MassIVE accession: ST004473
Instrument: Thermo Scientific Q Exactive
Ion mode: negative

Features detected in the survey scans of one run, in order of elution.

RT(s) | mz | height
74 | 235.954 | 3.6e5
89 | 115.007 | 2.0e5
104 | 106.041 | 2.5e5
111 | 649.126 | 9.8e5
111 | 498.931 | 1.7e5
112 | 273.128 | 3.2e5
112 | 100.946 | 3.6e5
113 | 98.949 | 1.1e6
113 | 321.044 | 2.3e5
113 | 259.112 | 2.0e5
115 | 298.943 | 5.0e5
115 | 243.032 | 4.4e5
115 | 307.195 | 2.6e5
116 | 421.227 | 1.0e6
116 | 217.977 | 2.6e5
116 | 239.998 | 2.4e5
116 | 279.164 | 3.9e5
116 | 337.206 | 2.2e5
116 | 321.211 | 2.2e5
117 | 309.175 | 6.8e5
117 | 305.049 | 3.1e5
117 | 535.284 | 2.8e5
117 | 387.185 | 2.4e5
117 | 465.305 | 2.3e5
117 | 459.231 | 2.2e5
117 | 455.173 | 1.8e5
117 | 293.180 | 1.1e6
117 | 489.278 | 5.8e5
117 | 332.174 | 4.8e5
117 | 373.170 | 1.8e5
117 | 239.086 | 1.8e5
117 | 240.914 | 1.5e6
117 | 242.911 | 9.7e5
117 | 483.170 | 4.7e5
117 | 417.211 | 3.4e5
117 | 353.216 | 2.0e5
117 | 471.168 | 1.9e5
118 | 172.991 | 1.4e6
118 | 353.201 | 3.8e5
119 | 250.145 | 3.9e5
119 | 327.191 | 3.3e5
119 | 281.060 | 2.0e5
119 | 369.136 | 2.7e5
120 | 235.098 | 3.4e5
120 | 263.166 | 2.6e5
120 | 865.503 | 1.2e6
120 | 283.111 | 1.9e5
120 | 249.150 | 8.3e5
120 | 504.946 | 3.6e5
120 | 315.137 | 2.1e5
120 | 309.154 | 1.9e5
121 | 182.010 | 2.7e5
121 | 146.908 | 1.9e5
122 | 253.966 | 8.6e5
122 | 307.159 | 2.8e5
122 | 323.169 | 2.5e5
122 | 308.120 | 2.5e5
122 | 322.178 | 2.5e5
122 | 229.959 | 1.9e5
122 | 316.135 | 1.9e5
122 | 385.131 | 6.3e5
122 | 316.117 | 2.8e5
122 | 297.128 | 1.9e5
122 | 261.150 | 1.9e5
122 | 221.046 | 4.5e5
123 | 321.175 | 1.4e6
123 | 866.507 | 7.0e5
123 | 841.503 | 2.3e5
123 | 275.169 | 2.0e5
123 | 359.116 | 1.9e5
123 | 314.976 | 3.5e5
123 | 228.913 | 3.4e5
123 | 230.013 | 3.3e5
123 | 277.185 | 3.1e5
123 | 296.120 | 2.5e5
124 | 114.936 | 1.8e5
124 | 193.087 | 6.1e5
124 | 299.078 | 1.5e6
124 | 223.134 | 5.8e5
124 | 315.073 | 3.4e5
124 | 268.998 | 2.5e5
125 | 291.615 | 6.5e5
125 | 195.030 | 5.0e5
125 | 293.631 | 1.1e6
125 | 300.081 | 2.0e5
126 | 292.623 | 1.5e6
126 | 285.615 | 7.7e5
126 | 432.222 | 5.4e5
126 | 299.095 | 5.3e5
126 | 398.336 | 2.5e5
126 | 207.030 | 1.8e5
126 | 239.014 | 1.7e5
126 | 305.125 | 1.7e5
126 | 551.269 | 3.2e5
126 | 284.086 | 2.3e5
126 | 453.395 | 2.1e5
127 | 207.066 | 3.8e5
127 | 106.041 | 3.2e5
127 | 280.613 | 2.9e5
128 | 193.051 | 1.3e6
128 | 278.607 | 9.8e5
128 | 280.622 | 7.2e5
128 | 169.014 | 4.5e5
128 | 203.002 | 2.0e5
128 | 411.349 | 5.0e5
128 | 262.096 | 2.8e5
128 | 553.285 | 2.4e5
128 | 235.062 | 2.1e5
128 | 255.088 | 1.2e6
128 | 239.129 | 1.1e6
129 | 249.078 | 1.1e6
129 | 313.275 | 2.7e5
129 | 179.035 | 1.3e6
129 | 497.168 | 1.6e6
130 | 241.574 | 6.0e5
130 | 234.065 | 4.4e5
130 | 300.620 | 3.2e5
130 | 121.066 | 2.7e5
130 | 483.152 | 2.6e5
130 | 474.302 | 2.4e5
130 | 327.254 | 1.9e5
130 | 257.213 | 5.9e5
130 | 207.012 | 3.7e5
130 | 285.244 | 2.8e5
130 | 450.302 | 4.1e5
131 | 369.301 | 1.3e6
131 | 817.503 | 4.7e5
131 | 172.025 | 3.1e5
131 | 247.073 | 2.8e5
131 | 247.083 | 1.8e5
132 | 285.062 | 4.5e5
132 | 213.012 | 3.4e5
132 | 185.028 | 3.2e5
132 | 301.628 | 1.7e5
132 | 271.228 | 8.8e5
132 | 163.487 | 2.0e5
132 | 430.333 | 1.3e6
132 | 473.165 | 4.8e5
132 | 387.275 | 3.1e5
132 | 93.035 | 2.9e5
132 | 797.534 | 2.7e5
132 | 429.322 | 2.4e5
132 | 796.521 | 2.0e5
132 | 451.306 | 1.8e5
133 | 426.302 | 9.6e5
133 | 465.431 | 5.6e5
133 | 793.503 | 5.3e5
133 | 428.318 | 5.0e5
133 | 296.112 | 4.3e5
133 | 437.400 | 4.2e5
133 | 307.119 | 3.3e5
133 | 414.305 | 2.5e5
133 | 413.328 | 2.4e5
133 | 269.132 | 2.1e5
133 | 425.219 | 1.9e5
133 | 819.517 | 1.7e5
133 | 137.024 | 1.1e6
133 | 451.380 | 7.8e5
133 | 181.087 | 6.1e5
133 | 440.318 | 5.8e5
133 | 743.487 | 4.5e5
133 | 479.411 | 4.4e5
133 | 393.374 | 2.6e5
133 | 399.203 | 2.0e5
133 | 327.456 | 5.3e5
133 | 151.040 | 3.7e5
133 | 795.518 | 3.5e5
133 | 510.425 | 3.1e5
133 | 551.468 | 3.1e5
133 | 311.223 | 3.1e5
133 | 427.161 | 2.1e5
133 | 397.188 | 2.0e5
134 | 416.317 | 8.6e5
134 | 402.302 | 8.5e5
134 | 325.312 | 7.4e5
134 | 465.395 | 4.6e5
134 | 358.284 | 3.6e5
134 | 767.487 | 2.7e5
134 | 371.316 | 2.5e5
134 | 273.099 | 2.0e5
134 | 211.061 | 2.0e5
134 | 415.161 | 1.9e5
134 | 295.610 | 1.4e6
134 | 423.221 | 6.5e5
134 | 327.005 | 6.4e5
134 | 351.327 | 5.1e5
134 | 325.217 | 5.0e5
134 | 342.237 | 3.4e5
134 | 493.426 | 2.9e5
134 | 535.437 | 2.7e5
134 | 291.161 | 2.6e5
134 | 511.437 | 2.4e5
134 | 479.375 | 2.2e5
134 | 353.343 | 1.6e6
134 | 215.165 | 1.6e6
134 | 277.145 | 1.2e6
134 | 394.333 | 9.0e5
134 | 327.463 | 6.4e5
134 | 382.332 | 4.7e5
134 | 361.312 | 3.0e5
